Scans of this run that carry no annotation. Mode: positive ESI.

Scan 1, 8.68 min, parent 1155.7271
913.703 12.9
1037.698 17.8
1070.751 3.9
1096.771 100.0
1097.772 5.7
1155.734 28.6

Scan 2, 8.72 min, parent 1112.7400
645.443 22.0
661.426 0.8
661.537 21.6
929.678 0.7
1025.776 3.3
1053.671 9.6
1096.766 0.8
1112.746 100.0

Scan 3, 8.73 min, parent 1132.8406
184.074 3.6
1053.671 3.3
1074.787 100.0
1112.744 33.8
1132.844 40.8

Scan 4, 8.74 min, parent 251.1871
59.052 28.6
117.087 11.5
121.029 20.4
121.040 5.1
130.980 3.3
149.023 100.0
149.061 15.4
166.090 3.7
166.129 5.0
168.106 3.8
177.047 2.6
177.061 10.7
188.100 4.0
205.127 12.5
209.184 5.6
223.978 7.2
233.113 10.3
251.184 59.0

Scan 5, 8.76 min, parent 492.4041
60.083 2.0
102.128 89.2
251.048 2.1
301.138 3.1
363.172 3.5
367.273 3.9
384.335 4.3
413.266 100.0
453.308 8.3
470.262 3.4
470.333 20.2
470.368 2.7
470.489 2.6
475.294 3.7
492.404 34.9

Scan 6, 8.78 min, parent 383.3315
121.102 1.2
149.024 3.0
157.099 2.0
195.122 2.1
205.089 1.2
251.048 1.4
279.097 1.8
279.157 1.5
301.140 55.2
363.307 2.6
365.326 1.2
380.222 1.6
380.278 21.9
380.329 2.4
380.388 1.2
383.329 100.0

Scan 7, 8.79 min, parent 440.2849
87.043 2.1
198.991 2.3
301.141 49.3
347.244 2.7
380.277 10.2
380.317 2.3
383.207 2.3
383.241 4.9
383.330 100.0
423.244 2.1
440.283 7.6

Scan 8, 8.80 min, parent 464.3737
74.099 43.9
198.989 4.3
203.125 3.6
301.143 46.2
380.275 16.1
380.405 3.0
383.165 4.0
383.238 3.9
383.332 100.0
423.247 2.5
431.097 2.3
440.248 5.1
440.296 55.6
440.371 2.3
440.443 3.7
447.108 2.4
464.375 31.4

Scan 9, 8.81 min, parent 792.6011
88.113 6.8
184.074 2.8
301.140 2.7
310.311 4.7
383.331 7.6
385.275 2.7
413.266 2.1
440.284 2.7
440.315 2.3
464.367 6.0
473.266 25.2
473.339 2.6
607.556 3.4
651.533 100.0
734.565 10.2

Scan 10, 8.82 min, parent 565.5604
57.070 12.7
59.063 34.0
69.073 3.1
137.134 4.4
565.555 100.0

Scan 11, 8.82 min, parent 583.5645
57.076 5.6
59.063 2.8
71.091 2.1
270.308 6.0
301.137 2.1
313.263 11.9
313.279 55.2
565.370 14.6
565.535 8.8
565.569 100.0
565.622 5.8
566.584 2.9
583.571 8.9

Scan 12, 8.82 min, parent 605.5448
279.116 6.2
301.145 5.1
313.274 33.1
335.180 6.8
341.310 4.1
534.544 5.7
565.350 10.5
565.365 7.6
565.523 5.3
565.557 57.4
565.628 8.2
583.262 4.8
583.339 6.5
583.522 7.1
583.551 5.4
583.573 12.5
587.589 4.8
605.542 100.0

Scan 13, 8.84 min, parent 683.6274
59.063 4.5
264.267 2.1
265.271 3.4
439.200 2.5
495.264 12.0
551.324 7.6
607.389 7.3
607.564 18.7
612.603 7.6
616.624 2.8
634.636 17.3
647.559 100.0
652.591 27.4
652.660 4.2
663.453 20.9
663.534 28.8
663.626 2.8
665.661 2.8

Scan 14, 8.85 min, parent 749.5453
301.142 27.5
413.267 100.0
607.562 3.1
647.563 15.6
652.589 3.1
663.455 3.0
663.527 3.2
691.423 25.0
691.526 3.1
691.678 3.6
749.549 20.4

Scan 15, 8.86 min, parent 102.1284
57.074 2.1
58.068 5.4
60.048 39.6
60.084 20.8
72.083 0.9
74.098 3.7
102.129 100.0

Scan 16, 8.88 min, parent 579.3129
301.141 100.0
366.265 10.0
478.388 27.9

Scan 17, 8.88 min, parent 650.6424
252.268 3.6
264.269 41.6
282.275 6.1
301.142 75.2
366.268 4.9
478.387 13.9
579.294 9.5
579.536 10.2
614.624 8.2
632.633 100.0
650.644 28.1

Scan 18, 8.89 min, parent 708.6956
59.063 27.1
252.266 3.2
264.269 25.7
282.279 6.6
292.302 4.7
301.139 13.5
478.383 8.3
614.617 6.0
614.638 4.5
632.632 99.5
633.575 4.4
650.640 23.2
658.636 4.2
668.591 3.8
668.633 3.8
676.446 3.1
676.637 13.9
708.699 100.0

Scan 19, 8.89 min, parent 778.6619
255.056 3.2
264.269 13.0
301.142 6.3
491.342 8.6
579.296 3.2
579.537 4.3
614.621 6.5
632.634 66.9
637.551 3.9
650.645 17.0
658.643 4.2
676.658 3.3
708.415 4.9
708.695 100.0
743.619 28.1
760.711 4.1
761.623 8.1
778.654 42.1

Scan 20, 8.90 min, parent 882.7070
264.264 8.4
271.048 10.7
479.301 6.6
491.343 23.3
579.530 8.8
614.628 9.9
632.634 63.1
637.544 8.7
650.639 17.1
658.643 7.0
697.507 9.4
708.692 100.0
743.625 84.4
760.682 9.0
761.635 27.5
778.577 45.7
778.659 96.5
778.762 14.7

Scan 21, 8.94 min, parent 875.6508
59.064 1.7
184.073 1.3
384.338 1.1
385.270 1.8
525.430 10.9
632.574 1.4
632.627 4.0
672.530 2.4
672.628 21.2
788.465 1.6
788.620 5.6
835.658 2.6
853.672 7.0
870.429 2.4
870.575 1.2
870.622 1.4
870.697 34.9
875.652 100.0

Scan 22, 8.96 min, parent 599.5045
292.989 2.6
301.141 100.0
317.114 11.3
317.198 2.8
599.502 31.1

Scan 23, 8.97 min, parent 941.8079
184.073 17.2
301.141 2.6
599.504 5.3
834.237 10.3
834.600 100.0
834.699 3.1
835.236 6.5
941.799 27.7

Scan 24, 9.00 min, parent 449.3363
59.063 100.0
149.024 5.5
338.339 6.4
352.237 3.3
352.258 2.3
352.356 14.9
449.342 24.5

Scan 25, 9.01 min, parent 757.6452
59.063 4.1
429.303 4.6
441.299 2.0
579.533 81.2
601.514 12.9
647.461 100.0
694.534 9.3
699.489 52.1
699.592 60.1
757.647 35.2

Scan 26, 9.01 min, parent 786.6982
184.073 36.9
579.538 9.0
601.512 2.3
647.458 9.3
699.493 6.8
699.592 5.9
757.645 5.8
760.587 72.1
762.602 100.0
786.703 11.1

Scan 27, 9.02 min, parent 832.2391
184.073 18.8
299.061 3.1
355.070 9.6
579.536 5.8
647.451 4.8
647.482 2.7
699.497 4.7
699.599 4.1
757.657 5.4
760.586 59.4
762.597 100.0
762.778 2.0
763.024 2.3
786.505 5.0
786.604 29.9
786.701 14.2
832.234 43.7

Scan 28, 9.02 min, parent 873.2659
184.072 11.3
299.062 7.5
355.070 17.4
579.530 10.0
647.460 7.9
699.591 7.4
757.650 8.3
760.581 50.1
762.596 100.0
786.537 7.2
786.602 27.7
786.694 8.2
786.730 8.6
832.241 72.2
832.520 7.6
832.586 15.4
832.610 9.8
873.274 15.3

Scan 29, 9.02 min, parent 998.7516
184.072 1.8
355.073 3.6
579.546 1.6
699.596 1.6
760.585 17.3
762.594 32.6
786.509 2.3
786.595 9.9
786.704 2.6
832.235 28.3
832.509 1.8
832.579 7.8
832.702 3.6
873.246 2.4
873.279 6.2
873.706 2.1
939.683 4.4
998.757 100.0

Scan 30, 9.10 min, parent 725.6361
59.063 6.3
383.323 2.2
411.350 3.5
439.381 4.5
467.409 9.8
495.443 2.7
523.471 5.3
684.615 26.2
689.562 100.0
689.673 3.6
725.636 28.2

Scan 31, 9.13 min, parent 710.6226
265.252 0.8
411.347 28.2
437.362 4.5
439.374 2.0
465.394 10.3
493.426 10.8
521.455 15.7
549.488 10.7
577.518 3.8
629.592 0.9
643.636 1.0
657.655 1.4
661.635 1.4
675.670 2.3
692.692 3.4
693.627 1.0
693.662 1.6
710.626 100.0

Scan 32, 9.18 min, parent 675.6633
281.284 6.0
359.347 2.3
360.351 55.2
638.591 11.7
640.626 100.0
641.693 41.1
641.907 3.5
642.083 28.6
642.118 6.8
642.300 11.8
642.472 50.7
642.666 23.3
642.878 46.2
658.637 7.1
675.664 8.1

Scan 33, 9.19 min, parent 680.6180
360.352 1.2
607.391 0.5
640.628 2.7
645.644 1.6
663.452 2.0
678.454 5.2
680.619 100.0

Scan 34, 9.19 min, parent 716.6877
59.064 20.3
680.621 100.0
716.691 53.1

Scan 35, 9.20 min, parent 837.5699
652.536 15.3
680.616 64.5
716.691 100.0

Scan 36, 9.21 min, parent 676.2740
281.284 2.5
359.347 2.9
360.351 45.4
361.354 40.0
639.619 11.8
640.625 49.1
641.628 100.0
642.688 8.7
642.921 2.3
643.090 12.0
643.289 17.5
643.479 11.7
643.670 11.1
659.640 8.8

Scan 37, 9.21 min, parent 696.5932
360.353 17.5
361.357 18.4
640.628 6.0
641.631 100.0
696.592 64.6

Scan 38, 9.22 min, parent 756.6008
337.242 3.8
355.251 15.2
360.353 2.3
361.355 1.9
373.263 3.4
581.542 2.2
641.631 33.6
696.591 89.6
756.605 100.0

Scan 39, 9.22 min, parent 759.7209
102.093 2.8
337.242 2.8
355.250 21.9
373.262 4.5
640.627 6.7
641.625 9.2
696.588 57.4
756.607 100.0
759.725 7.6

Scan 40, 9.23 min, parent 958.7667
301.142 31.8
680.621 100.0
696.590 5.1
756.604 9.8
759.600 3.2
759.717 2.2
958.774 37.7

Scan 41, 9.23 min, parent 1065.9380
149.024 4.0
279.160 2.3
301.141 20.0
391.285 47.1
640.627 24.2
675.666 14.1
680.620 100.0
958.772 33.7
1065.927 17.8

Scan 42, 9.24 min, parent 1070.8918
391.284 27.5
413.266 75.1
640.626 24.1
675.667 11.8
680.619 100.0
958.769 10.6
1065.942 14.9
1070.893 82.7

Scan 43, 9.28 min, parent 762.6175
184.074 26.2
643.638 11.8
680.620 100.0
702.599 6.0
745.483 2.6
745.611 5.5
745.725 11.8

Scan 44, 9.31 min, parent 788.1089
184.073 51.4
483.653 24.3
484.660 24.7
485.665 11.8
486.669 1.3
603.535 5.9
610.869 1.1
611.879 20.4
612.888 9.5
613.893 2.5
786.102 2.3
788.112 100.0

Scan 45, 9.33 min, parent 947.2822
59.063 3.4
184.073 3.0
483.654 3.1
484.661 2.8
485.668 1.6
611.876 2.9
612.889 1.3
788.111 13.4
788.471 1.8
788.610 52.9
947.284 100.0

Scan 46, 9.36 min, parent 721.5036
59.063 9.7
451.218 7.1
575.511 2.5
580.538 14.9
601.514 3.4
606.549 7.5
649.407 2.7
649.455 8.0
649.518 100.0
649.628 10.0
699.582 3.2
699.609 2.3
704.680 2.1
716.445 16.0
716.503 3.5
716.541 12.0
716.688 79.8

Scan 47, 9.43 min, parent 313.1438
59.065 4.5
91.055 45.2
119.083 2.3
121.031 4.6
149.023 100.0
205.082 10.3
212.114 3.1
239.076 6.5

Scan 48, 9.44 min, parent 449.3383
59.063 100.0
149.023 2.6
279.092 3.0
337.219 2.3
366.261 18.9
380.277 7.7
449.338 23.2

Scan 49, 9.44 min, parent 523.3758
197.077 7.2
279.101 2.1
366.266 20.5
380.276 7.0
449.294 2.2
449.337 34.6
478.390 100.0
478.461 3.1

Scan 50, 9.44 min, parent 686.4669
149.023 35.6
167.035 11.7
197.082 9.3
205.085 11.6
279.156 27.4
337.214 3.5
366.258 11.0
366.283 2.4
366.362 2.5
380.285 13.3
391.285 52.6
449.340 32.6
478.387 100.0
523.310 4.3
523.382 22.5
523.488 2.3
523.529 2.3

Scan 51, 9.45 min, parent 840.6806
279.164 4.2
301.139 29.6
391.285 15.6
411.344 12.8
413.263 100.0
439.377 27.2
449.329 7.8
467.408 24.2
478.383 17.8
495.444 29.5
523.376 6.0
523.473 13.0
551.503 6.9
655.561 12.4
686.640 4.3
691.411 23.0
712.643 61.7
840.693 26.4

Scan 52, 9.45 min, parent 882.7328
88.113 36.9
301.139 23.5
391.282 10.0
411.339 7.8
413.266 76.0
439.375 27.0
467.405 14.6
478.390 16.7
495.440 31.1
523.474 8.3
551.505 8.1
655.561 20.6
691.419 26.8
712.642 71.7
840.560 29.3
840.672 68.5
840.786 15.7
882.732 100.0

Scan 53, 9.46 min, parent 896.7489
301.133 8.8
411.343 6.8
413.262 41.9
439.386 12.1
467.411 5.2
478.385 10.5
495.439 17.1
551.503 6.1
655.562 14.3
691.408 12.0
691.443 8.8
712.642 44.6
840.564 14.4
840.598 13.1
840.677 36.9
840.776 9.1
882.529 7.2
882.728 100.0

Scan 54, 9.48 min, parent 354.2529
59.052 8.2
74.099 3.1
87.048 3.6
121.030 2.4
122.032 3.9
123.034 3.8
149.023 67.3
150.027 81.3
151.028 100.0
197.111 2.2
205.013 3.3
205.085 6.0
206.090 7.2
207.093 15.2
221.137 3.2
281.168 14.4
337.224 14.1
354.252 10.9

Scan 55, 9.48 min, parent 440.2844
59.055 6.1
87.045 6.6
149.024 64.2
150.027 79.6
151.028 100.0
173.117 6.1
175.138 6.1
198.989 7.4
206.092 11.9
207.089 26.2
239.148 7.6
281.163 21.7
309.221 8.2
337.222 31.5
354.199 6.5
354.249 25.3
354.275 10.4
440.285 29.7

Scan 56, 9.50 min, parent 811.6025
184.073 12.7
439.377 9.7
521.456 8.6
603.535 40.7
623.488 4.2
628.550 9.7
703.569 4.6
713.636 4.6
720.714 6.1
734.573 100.0
738.489 4.0
738.566 4.9
738.682 47.7
743.458 5.8
743.532 4.6
743.578 10.9
743.623 28.9
743.703 12.1

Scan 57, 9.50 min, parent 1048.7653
184.072 12.6
439.385 2.7
603.531 11.8
734.570 27.2
738.657 6.9
738.699 3.4
738.728 2.6
743.552 2.5
743.615 8.1
743.652 2.4
811.551 4.1
811.601 17.0
811.708 3.6
811.756 2.7
833.584 31.4
833.635 26.7
833.786 3.0
1048.772 100.0

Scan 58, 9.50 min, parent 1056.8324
184.072 13.5
603.527 2.9
603.545 1.6
734.572 10.3
738.671 3.4
738.742 1.6
743.619 3.3
811.604 8.2
811.697 1.6
833.596 18.6
833.765 1.6
1048.770 73.0
1048.917 1.9
1049.048 1.5
1056.837 100.0

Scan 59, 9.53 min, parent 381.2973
60.083 4.4
102.129 100.0
103.132 39.9
149.025 2.4
233.193 2.1
234.186 13.7
276.199 10.7
381.292 34.0

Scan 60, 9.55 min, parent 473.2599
59.063 33.8
88.114 2.3
149.021 1.9
234.185 4.7
276.195 6.5
301.168 1.8
320.946 3.9
381.148 2.0
381.227 23.9
381.292 89.0
381.380 1.8
396.922 2.2
413.252 2.2
413.271 6.9
473.265 100.0

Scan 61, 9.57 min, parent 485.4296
59.064 81.8
71.062 9.6
101.059 10.5
207.067 6.4
207.149 9.3
217.142 14.6
233.185 6.4
256.263 9.5
301.143 18.1
342.218 4.6
353.192 4.7
383.059 6.8
383.127 4.9
401.168 9.9
450.361 8.4
468.306 19.9
468.330 35.4
485.427 100.0

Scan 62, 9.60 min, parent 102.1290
57.074 1.7
58.068 5.9
60.047 44.7
60.084 17.9
72.082 1.1
74.098 4.0
102.128 100.0

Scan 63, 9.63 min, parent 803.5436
413.265 98.9
579.533 100.0
694.538 19.8
694.687 2.4
743.460 3.6
803.537 38.4

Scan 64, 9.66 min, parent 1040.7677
184.073 5.0
301.142 5.6
311.237 1.0
385.276 1.1
478.389 0.9
579.293 1.7
579.531 2.8
695.503 22.9
760.585 40.1
760.704 1.0
760.747 1.5
1023.744 1.9
1040.770 100.0

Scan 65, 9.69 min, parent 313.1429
91.056 47.9
121.028 3.7
139.083 3.2
140.000 2.9
149.024 100.0
158.012 5.6
181.054 7.5
181.107 3.0
181.133 3.4
181.171 9.6
205.087 17.2
222.126 2.1
313.144 17.5

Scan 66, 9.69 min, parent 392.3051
57.072 2.0
71.087 3.7
149.024 100.0
150.027 48.2
167.034 15.0
168.038 8.2
279.160 3.8
280.164 7.0

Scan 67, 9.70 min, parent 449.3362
59.064 100.0
149.024 67.5
150.026 35.5
167.034 8.6
168.038 4.0
279.160 3.8
280.162 6.6
392.287 33.3
449.340 43.8

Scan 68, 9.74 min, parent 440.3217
87.043 2.5
88.113 2.8
149.022 5.6
198.989 2.8
301.143 100.0
301.208 2.6
383.329 28.1
396.254 15.2
419.277 5.7
419.321 9.0
423.252 2.3

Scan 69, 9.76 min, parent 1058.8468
184.074 6.6
621.490 2.2
623.507 1.1
734.566 2.2
840.610 1.1
840.708 1.5
841.158 1.3
864.562 1.2
966.757 18.3
971.711 34.3
971.833 2.1
971.925 0.9
1058.855 100.0

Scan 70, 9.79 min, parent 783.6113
184.072 2.0
301.140 1.7
393.301 1.4
413.264 48.7
425.311 5.7
439.378 6.7
442.342 4.8
467.408 7.1
495.437 6.1
523.472 13.7
551.502 2.1
579.539 1.7
600.499 1.3
625.515 2.4
740.509 2.7
740.584 5.2
740.675 32.9
783.612 100.0

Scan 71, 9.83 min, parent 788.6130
184.073 25.3
380.281 5.3
478.387 78.4
788.613 100.0

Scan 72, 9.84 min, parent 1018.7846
184.072 3.2
478.391 10.5
623.503 12.0
647.502 4.5
649.520 4.7
673.519 14.5
695.500 3.5
788.610 56.2
788.745 6.8
788.798 2.4
951.737 2.6
968.769 96.2
968.902 3.4
1018.780 100.0

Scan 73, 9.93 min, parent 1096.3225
355.070 3.9
429.090 2.5
503.110 2.2
885.671 100.0
1054.299 39.9
1054.676 2.9
1054.812 6.3
1096.328 17.2

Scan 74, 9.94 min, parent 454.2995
101.056 2.5
132.138 50.9
217.153 2.3
301.141 5.3
413.267 100.0
454.303 20.8

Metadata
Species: Mus musculus
Sex: male
Material: retinal tissue
Method: QTOF positive mode
Time: 1 year old
Dataset: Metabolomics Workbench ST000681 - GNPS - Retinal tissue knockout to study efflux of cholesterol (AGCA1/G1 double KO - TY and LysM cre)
